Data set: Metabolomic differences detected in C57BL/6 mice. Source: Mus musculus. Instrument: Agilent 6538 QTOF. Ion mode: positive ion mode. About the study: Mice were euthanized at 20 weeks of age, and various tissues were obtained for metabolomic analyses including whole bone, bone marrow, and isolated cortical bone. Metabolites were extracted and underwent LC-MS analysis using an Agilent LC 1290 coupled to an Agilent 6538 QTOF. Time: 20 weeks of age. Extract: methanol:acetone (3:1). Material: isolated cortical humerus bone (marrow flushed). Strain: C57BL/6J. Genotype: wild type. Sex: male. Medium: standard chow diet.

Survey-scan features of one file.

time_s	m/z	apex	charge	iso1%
337	564.242	1.4e4	1	29
338	526.282	4.0e5	1	31
338	130.048	1.8e5	1	8
339	548.264	5.4e4	-	-
339	191.038	4.3e4	-	-
339	472.247	3.2e4	2	46
339	549.274	1.6e4	1	41
341	158.114	8.7e4	1	10
341	502.284	4.2e4	1	31
341	297.176	1.5e4	1	17
341	504.297	1.3e4	1	31
342	144.099	1.8e5	1	8
342	482.314	6.9e4	1	25
342	283.160	4.2e4	1	14
342	480.300	3.2e4	1	25
342	166.079	1.8e4	-	-
345	478.282	3.5e4	1	27
346	140.066	2.2e5	1	6
346	257.141	2.1e5	1	13
346	156.039	5.3e4	1	7
346	454.283	4.2e4	1	24
348	118.082	1.7e6	1	5
349	627.526	1.5e4	1	44
353	878.557	4.2e4	1	56
353	494.264	3.8e4	2	47
354	880.569	2.2e4	1	48
356	854.560	3.8e4	1	52
357	192.097	5.0e4	1	13
357	790.566	3.7e4	1	54
358	834.589	3.0e5	1	49
358	832.571	1.7e5	1	45
358	138.101	7.3e4	-	-
358	856.574	4.2e4	1	49
358	852.538	3.6e4	1	47
360	830.555	3.0e5	1	50
360	138.097	7.6e4	-	-
360	792.582	2.8e4	1	50
360	820.573	2.3e4	1	56
360	383.161	1.5e4	1	29
361	806.556	1.8e6	1	50
361	828.542	2.1e5	1	50
361	804.542	1.3e5	1	50
361	810.591	1.3e5	1	47
361	844.515	4.1e4	1	51
361	430.742	2.1e4	-	-
361	431.746	1.3e4	2	55
363	782.559	5.0e5	1	46
363	478.320	4.8e4	1	28
364	159.073	4.6e4	1	8
364	778.526	3.5e4	1	33
364	768.583	3.2e4	1	47
365	124.082	1.1e6	-	-
365	786.592	1.7e5	1	47
365	784.574	1.7e5	1	43
365	780.546	8.4e4	1	50
365	516.277	4.6e4	2	50
367	754.523	2.1e4	1	50
367	772.609	1.7e4	1	46
367	335.165	1.4e4	1	22
367	407.744	1.3e4	2	44
368	758.560	5.7e5	1	46
368	760.572	4.3e5	1	41
368	756.540	6.5e4	1	47
368	113.068	4.2e4	-	-
368	754.532	2.1e4	-	-
368	796.513	1.3e4	1	53
369	732.542	1.0e5	1	45
369	744.582	4.8e4	1	40
369	746.596	4.6e4	1	41
369	730.529	3.0e4	1	43
369	745.579	2.1e4	-	-
371	734.557	1.4e5	1	45
372	706.534	4.2e4	1	40
372	720.580	2.0e4	1	35
373	125.087	9.0e4	1	5
373	570.272	2.3e4	1	35
373	220.064	1.8e4	1	11
378	123.088	1.5e5	-	-
379	133.928	1.9e4	-	-
380	538.293	3.4e4	2	63
390	230.092	3.0e4	1	15
390	186.100	2.9e4	-	-
390	127.028	2.3e4	-	-
393	560.300	3.2e4	2	59
394	813.673	2.8e4	1	46
395	100.953	4.0e4	-	-
395	811.661	2.0e4	1	50
399	344.158	1.5e5	1	17
399	300.169	5.0e4	1	19
399	131.927	3.0e4	-	-
399	124.963	1.8e4	-	-
401	366.137	2.5e5	1	19
401	279.072	3.5e4	-	-
401	382.113	3.3e4	1	19
401	139.031	1.7e4	-	-
401	205.038	1.5e4	-	-
402	703.569	5.0e4	1	48
402	203.145	3.0e4	1	11
403	242.126	4.3e4	-	-
403	278.074	1.4e4	-	-
